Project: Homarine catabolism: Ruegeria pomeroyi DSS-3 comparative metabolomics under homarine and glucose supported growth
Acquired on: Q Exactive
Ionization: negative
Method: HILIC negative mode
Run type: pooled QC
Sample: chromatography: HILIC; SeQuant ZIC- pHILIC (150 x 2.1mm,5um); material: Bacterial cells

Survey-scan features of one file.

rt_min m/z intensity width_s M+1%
0.23 227.0273 4.0e4 4 -
0.23 61.0259 3.8e4 6 -
0.26 96.9836 4.3e4 29 -
0.28 63.9995 5.2e4 25 -
0.28 61.0143 5.2e4 15 -
0.31 80.9156 3.8e4 16 -
0.34 66.0085 1.2e5 6 -
0.43 122.9664 4.9e4 66 -
0.46 61.0162 7.6e4 9 -
0.48 117.0910 7.7e4 71 -
0.48 61.0359 7.5e4 14 -
0.49 265.1572 4.0e4 8 -
0.58 146.0714 8.6e4 9 -
0.58 162.0664 7.8e4 11 -
0.58 202.0728 6.6e4 9 -
0.58 216.0886 4.8e4 15 -
0.58 119.0239 4.6e4 17 -
0.58 104.0242 4.3e4 16 -
0.59 122.0348 1.4e5 5 -
0.59 135.0666 1.1e5 4 -
0.59 61.0168 9.8e4 7 -
0.59 148.0619 4.6e4 18 -
0.59 123.0665 4.3e4 26 -
0.59 161.0458 4.1e4 16 -
0.59 151.0616 3.9e4 20 -
0.59 158.0463 3.8e4 9 -
0.61 194.9393 4.2e4 14 -
0.62 235.9533 3.8e4 13 -
0.64 474.2856 3.8e4 34 -
0.66 80.9156 4.0e4 29 -
0.67 250.1448 5.6e4 36 -
0.71 115.0753 1.4e5 35 -
0.71 61.0166 1.1e5 6 -
0.71 84.0191 5.1e4 23 -
0.71 76.9868 4.7e4 20 -
0.71 200.0937 4.6e4 19 -
0.71 191.0933 4.1e4 17 -
0.71 138.0299 4.0e4 27 -
0.71 160.0620 3.8e4 24 -
0.72 84.0272 4.1e4 30 -
0.74 161.0457 5.3e4 4 -
0.75 146.9650 7.0e4 65 -
0.75 133.0590 4.1e4 14 -
0.75 337.3307 3.8e4 27 -
0.77 100.9449 1.6e5 46 -
0.86 214.0812 1.4e5 45 -
0.86 190.0729 5.0e4 24 -
0.94 61.0167 1.4e5 8 -
0.94 115.0753 1.3e5 23 -
0.96 76.0109 5.5e4 150 -
0.96 157.0111 4.4e4 41 -
0.96 61.0269 3.9e4 20 -
0.97 100.9449 1.9e5 20 -
0.97 189.0774 9.8e4 5 -
0.97 107.0370 4.4e4 25 -
0.99 61.0258 3.9e4 64 -
1.04 226.9702 4.5e4 5 -
1.04 188.9388 4.0e4 49 -
1.05 118.9258 4.5e4 13 -
1.07 337.3305 4.4e4 18 -
1.08 134.0713 1.3e5 10 -
1.08 173.0824 1.1e5 9 -
1.08 133.0590 5.0e4 11 -
1.08 206.0464 4.6e4 67 -
1.10 61.0168 1.0e5 10 -
1.10 93.0082 9.9e4 14 -
1.10 89.0133 8.0e4 8 -
1.10 216.0885 7.1e4 17 -
1.10 185.0824 5.9e4 9 -
1.10 142.0402 4.5e4 6 -
1.10 156.0558 3.9e4 13 -
1.12 474.2859 4.0e4 15 -
1.14 122.0349 4.4e5 6 -
1.14 135.0666 4.1e5 6 -
1.14 124.0505 4.1e5 7 -
1.14 131.0353 3.7e5 7 -
1.14 147.0666 3.6e5 6 -
1.14 123.0552 3.5e5 8 -
1.14 150.0664 3.4e5 7 -
1.14 110.0348 3.3e5 9 -
1.14 118.0399 3.3e5 7 -
1.14 95.0238 3.1e5 6 -
1.14 175.0617 2.8e5 6 -
1.14 108.0191 2.4e5 7 -
1.14 177.0774 2.3e5 6 -
1.14 171.0668 2.1e5 9 -
1.14 111.0552 2.1e5 10 -
1.14 159.0668 2.0e5 9 -
1.14 157.0510 2.0e5 7 -
1.14 161.0460 1.9e5 7 -
1.14 149.0459 1.8e5 6 -
1.14 138.0663 1.8e5 9 -
1.14 108.0555 1.8e5 8 -
1.14 162.0664 1.8e5 6 -
1.14 189.0775 1.7e5 6 -
1.14 125.0345 1.7e5 7 -
1.14 202.0729 1.7e5 7 -
1.14 111.0188 1.6e5 7 -
1.14 121.0396 1.5e5 7 -
1.14 84.0191 1.4e5 5 -
1.14 137.0346 1.4e5 9 -
1.14 160.0620 1.3e5 5 -
1.14 152.0456 1.3e5 7 -
1.14 172.0621 1.3e5 8 -
1.14 133.0397 1.3e5 6 -
1.14 137.0458 1.3e5 7 -
1.14 67.0289 1.2e5 10 -
1.14 140.0455 1.2e5 7 -
1.14 151.0616 1.2e5 6 -
1.14 164.0457 1.2e5 5 -
1.14 190.0728 1.2e5 6 -
1.14 98.0347 1.2e5 7 -
1.14 94.0398 1.1e5 5 -
1.14 119.0239 1.1e5 6 -
1.14 160.0508 1.1e5 7 -
1.14 161.0823 1.1e5 7 -
1.14 146.0350 1.0e5 7 -
1.14 148.0618 1.0e5 9 -
1.14 200.0937 1.0e5 8 -
1.14 162.0776 9.6e4 9 -
1.14 165.0773 9.4e4 7 -
1.14 174.0777 9.4e4 7 -
1.14 204.0887 9.4e4 6 -
1.14 126.0297 9.4e4 7 -
1.14 198.0779 9.2e4 8 -
1.14 201.0776 9.1e4 5 -
1.14 135.0553 9.1e4 7 -
1.14 178.0614 9.0e4 7 -
1.14 173.0460 8.9e4 7 -
1.14 187.0619 8.8e4 6 -
1.14 100.0392 8.7e4 24 -
1.14 243.0998 8.6e4 5 -
1.14 72.9918 8.6e4 7 -
1.14 188.0927 8.2e4 25 -
1.14 110.0236 8.2e4 10 -
1.14 191.0933 8.0e4 8 -
1.14 139.0502 8.0e4 7 -
1.14 225.0891 7.9e4 7 -
1.14 203.0934 7.9e4 6 -
1.14 191.0568 7.8e4 6 -
1.14 188.0571 7.8e4 6 -
1.14 150.0299 7.7e4 8 -
1.14 151.0503 7.5e4 7 -
1.14 104.0242 7.2e4 6 -
1.14 201.0888 6.8e4 5 -
1.14 112.0393 6.8e4 8 -
1.14 112.0505 6.7e4 7 -
1.14 176.0569 6.6e4 6 -
1.14 123.0189 6.3e4 14 -
1.14 164.0820 5.8e4 8 -
1.14 94.0034 4.8e4 10 -
1.14 210.0782 4.1e4 18 -
1.14 101.0344 4.1e4 26 -
1.14 100.0028 4.0e4 33 -
1.15 105.0446 3.2e5 8 -
1.15 130.0400 2.2e5 4 -
1.15 186.0778 1.8e5 7 -
1.15 90.0085 1.2e5 7 -
1.15 96.0555 1.2e5 15 -
1.15 69.0082 1.1e5 8 -
1.15 146.0714 1.1e5 15 -
1.15 144.0557 1.1e5 6 -
1.15 138.0299 8.3e4 12 -
1.15 116.0243 7.4e4 11 -
1.15 76.9868 6.6e4 9 -
1.15 184.0621 5.4e4 14 -
1.15 116.0342 5.0e4 20 -
1.15 183.0670 4.3e4 12 -
1.23 100.0392 7.8e4 105 -
1.23 239.0595 7.1e4 10 -
1.23 481.0349 4.7e4 8 -
1.24 265.1480 1.0e5 13 -
1.24 165.0401 8.5e4 9 -
1.24 108.9951 4.1e4 17 -
1.26 611.2552 1.5e5 12 28
1.26 365.0604 7.8e4 10 -
1.27 298.9430 2.2e5 10 -
1.29 337.0151 5.3e4 8 -
1.29 415.0574 4.3e4 7 -
1.29 465.0401 4.2e4 11 -
1.30 351.0449 2.1e5 10 -
1.30 567.2292 2.0e5 15 30
1.30 417.0223 9.5e4 11 -
1.30 426.9676 4.8e4 12 -
1.30 134.8936 4.5e4 18 -
1.32 301.0479 1.6e5 7 -
1.32 315.0638 7.9e4 7 -
1.33 287.0325 7.6e4 8 -
1.33 401.0272 6.3e4 11 -
1.33 294.1794 5.1e4 20 -
1.35 353.0100 7.7e4 10 -
1.35 224.0562 4.7e4 7 -
1.36 214.0809 1.1e5 7 -
1.36 237.0352 9.3e4 5 -
1.36 248.0799 8.0e4 25 38
1.36 114.9351 4.0e4 10 -
1.40 293.1759 1.9e5 26 -
1.41 104.0242 6.1e4 6 -
1.41 164.0457 5.1e4 14 -
1.41 173.0460 4.9e4 15 -
1.43 121.0508 4.1e5 8 -
1.43 66.0085 1.9e5 4 -
1.43 123.0553 1.7e5 21 -
1.43 122.0348 1.7e5 12 -
1.43 135.0665 1.6e5 6 -
1.43 175.0618 1.3e5 6 -
1.43 160.0620 6.9e4 6 -
1.43 148.0619 5.1e4 7 -
1.43 204.0886 5.0e4 8 -
1.43 151.0616 5.0e4 7 -
1.43 123.0666 4.7e4 9 -
1.43 225.0890 4.5e4 12 -
1.43 108.0385 4.2e4 17 -
1.43 227.1648 3.9e4 8 -
1.43 140.0455 3.8e4 13 -
1.44 223.0195 3.2e5 8 -
1.44 401.0877 8.5e4 11 -
1.44 162.9815 5.4e4 10 -
1.44 191.0932 5.3e4 22 -
1.44 241.0719 4.1e4 10 -
1.44 319.1034 4.0e4 6 -
1.46 171.1382 1.5e5 13 -
1.46 216.0885 4.9e4 9 -
1.46 89.0133 4.6e4 24 -
1.47 130.0400 2.0e5 12 -
1.47 144.0558 1.0e5 6 -
1.47 61.0364 8.1e4 9 -
1.47 183.0669 4.9e4 6 -
1.47 365.2543 4.7e4 17 -
1.47 133.0397 4.7e4 16 -
1.49 173.1175 7.1e4 10 -
1.49 423.2962 5.0e4 16 -
1.50 143.1066 2.9e5 5 -
1.50 199.1335 1.6e5 9 -
1.50 100.9449 1.6e5 18 -
1.50 214.0811 1.3e5 17 -
1.50 288.9975 7.6e4 12 -
1.52 80.9156 5.1e4 8 -
1.52 95.9749 4.0e4 25 -
1.53 61.0266 5.0e4 17 -
1.53 78.9657 4.8e4 19 -
1.53 241.0715 4.2e4 9 -
1.53 61.0265 3.9e4 10 -
1.55 71.0126 5.8e4 80 -
1.56 319.1397 1.0e5 10 -
1.56 69.0082 9.7e4 12 -
1.56 76.9868 9.6e4 5 -
1.56 141.0005 8.4e4 91 -
1.58 61.0175 9.9e4 7 -
1.58 339.2001 4.1e4 18 -
1.59 61.0166 1.9e5 8 -
1.59 99.9246 3.8e4 6 -
1.61 179.0342 5.6e4 8 -
1.61 72.9919 3.9e4 6 -
1.62 165.0402 7.4e4 11 -
1.62 103.0389 5.9e4 8 -
1.62 195.9054 4.0e4 30 -
1.64 185.1176 4.8e4 18 -
1.64 206.0465 4.4e4 25 -
1.64 197.0816 4.0e4 11 -
1.64 101.0345 3.8e4 19 -
1.65 61.1155 1.5e5 9 -
1.65 113.0757 8.1e4 8 -
1.65 228.0695 4.3e4 33 -
1.65 165.0191 4.0e4 45 -
1.67 65.0133 3.6e5 16 -
1.67 227.0921 7.9e4 23 -
1.67 156.9956 7.1e4 47 -
1.69 333.1192 6.7e4 7 -
1.69 135.0302 5.0e4 9 -
1.69 242.1760 4.9e4 7 -
1.70 120.0556 4.2e5 8 -
1.70 133.0509 4.1e5 5 -
1.70 163.0616 3.7e5 5 -
1.70 134.0349 3.5e5 4 -
1.70 148.0507 3.4e5 5 -
1.70 131.0352 3.3e5 4 -
1.70 92.0242 3.1e5 8 -
1.70 136.0506 3.0e5 6 -
1.70 118.0399 2.9e5 5 -
1.70 150.0664 2.8e5 5 -
1.70 124.0505 2.8e5 6 -
1.70 175.0618 2.8e5 4 -
1.70 66.0085 2.7e5 7 -
1.70 147.0666 2.7e5 5 -
1.70 123.0552 2.3e5 8 -
1.70 135.0666 2.3e5 4 -
1.70 122.0349 2.2e5 4 -
1.70 157.0510 1.9e5 9 -
1.70 159.0668 1.9e5 7 -
1.70 177.0774 1.8e5 5 -
1.70 171.0669 1.8e5 9 -
1.70 95.0239 1.7e5 9 -
1.70 186.0778 1.7e5 7 -
1.70 202.0729 1.7e5 5 -
1.70 162.0665 1.6e5 5 -
1.70 189.0774 1.6e5 4 -
1.70 138.0663 1.5e5 8 -
1.70 149.0459 1.4e5 5 -
1.70 121.0396 1.3e5 6 -
1.70 172.0621 1.2e5 6 -
1.70 108.0556 1.2e5 7 -
1.70 161.0459 1.2e5 4 -
1.70 133.0397 1.1e5 4 -
1.70 190.0728 1.0e5 8 -
1.70 134.0713 1.0e5 5 -
1.70 200.0937 1.0e5 5 -
1.70 216.0884 9.6e4 8 -
1.70 108.0191 9.6e4 24 -
1.70 135.0554 9.2e4 6 -
1.70 201.0776 9.2e4 4 -
1.70 160.0619 9.1e4 3 -
1.70 119.0239 8.6e4 5 -
1.70 148.0619 8.6e4 4 -
1.70 204.0886 7.9e4 4 -
1.70 174.0777 7.6e4 7 -
1.70 162.0777 7.6e4 8 -
1.70 160.0507 7.5e4 7 -
1.70 161.0824 7.4e4 9 -
1.70 152.0457 7.4e4 18 -
1.70 198.0780 6.6e4 20 -
1.70 116.0243 6.1e4 8 -
1.70 158.0463 6.1e4 8 -
1.70 94.0399 5.9e4 7 -
1.70 123.0666 5.2e4 12 -
1.70 112.0393 4.9e4 8 -
1.70 203.0933 4.4e4 8 -
1.70 164.0822 4.3e4 32 -
1.70 138.0299 4.2e4 16 -
1.70 228.0887 4.0e4 10 -
1.73 171.1019 1.5e5 13 -
1.73 146.9650 4.8e4 32 -
1.73 250.1450 3.8e4 16 -
1.75 61.0027 1.7e5 8 -
1.77 78.9177 4.5e4 30 -
1.78 61.0166 1.3e5 7 -
1.80 207.0117 7.2e4 10 -
1.81 381.0892 5.5e4 9 -
1.85 94.0286 5.7e4 56 -
1.85 255.0873 5.4e4 8 -
1.85 217.0419 4.0e4 8 -
1.85 179.0568 4.0e4 8 -
1.85 100.0028 3.9e4 20 -
1.86 69.0082 9.2e4 22 -
1.86 140.0456 5.2e4 17 -
1.88 159.0838 1.4e5 11 -
1.88 154.0864 8.8e4 108 -
1.88 72.9919 6.4e4 12 -
1.89 206.1625 4.3e4 38 -
1.91 224.9847 1.4e5 10 -
1.91 221.1543 1.1e5 10 -
1.91 199.0065 8.8e4 6 -
1.91 183.1020 6.4e4 9 -
1.91 226.9347 4.7e4 11 -
1.93 61.0259 4.2e4 14 -
1.94 90.0085 1.1e5 5 -
1.94 180.0330 7.4e4 6 -
1.94 61.0025 7.1e4 6 -
1.94 161.0459 6.5e4 23 -
1.94 157.0861 6.2e4 30 -
1.94 163.0393 5.4e4 7 -
1.94 123.0665 5.3e4 23 -
1.94 61.0263 5.0e4 34 -
1.94 148.0619 4.9e4 12 -
1.94 108.0385 4.2e4 18 -
1.96 292.1919 8.1e4 28 -
1.96 157.0113 4.3e4 12 -
1.98 187.0612 6.9e4 15 -
1.98 84.0272 4.3e4 46 -
1.98 174.9540 4.2e4 33 -
1.98 114.9329 4.1e4 14 -
1.99 149.0759 2.9e5 10 -
1.99 138.0186 1.5e5 11 -
1.99 171.0113 1.2e5 7 -
1.99 225.0890 5.8e4 33 -
1.99 164.0456 5.3e4 13 -
1.99 140.0455 4.9e4 17 -
1.99 373.0808 4.4e4 6 -
1.99 115.0502 4.0e4 10 -
2.01 169.0659 9.9e4 6 -
2.01 148.0697 9.3e4 10 -
2.01 164.0345 6.0e4 38 -
2.01 107.0370 4.3e4 77 -
2.02 61.0169 1.4e5 15 -
2.04 131.0704 9.1e4 6 -
2.05 146.0238 6.1e4 19 -
2.05 116.0342 3.9e4 23 -
2.09 135.0442 8.1e4 6 -
2.09 128.0091 3.9e4 32 -
2.10 238.1276 7.1e4 56 -
2.10 173.1175 3.8e4 16 -
2.12 98.9546 2.1e5 15 -
2.12 183.0667 4.5e4 13 -
2.15 169.0079 1.7e5 6 -
2.15 76.9868 5.8e4 25 -
2.15 185.0819 5.6e4 21 -
2.15 98.0348 3.9e4 8 -
2.17 66.0085 1.2e5 6 -
2.17 248.0797 7.2e4 4 -
2.17 139.0915 5.6e4 4 -
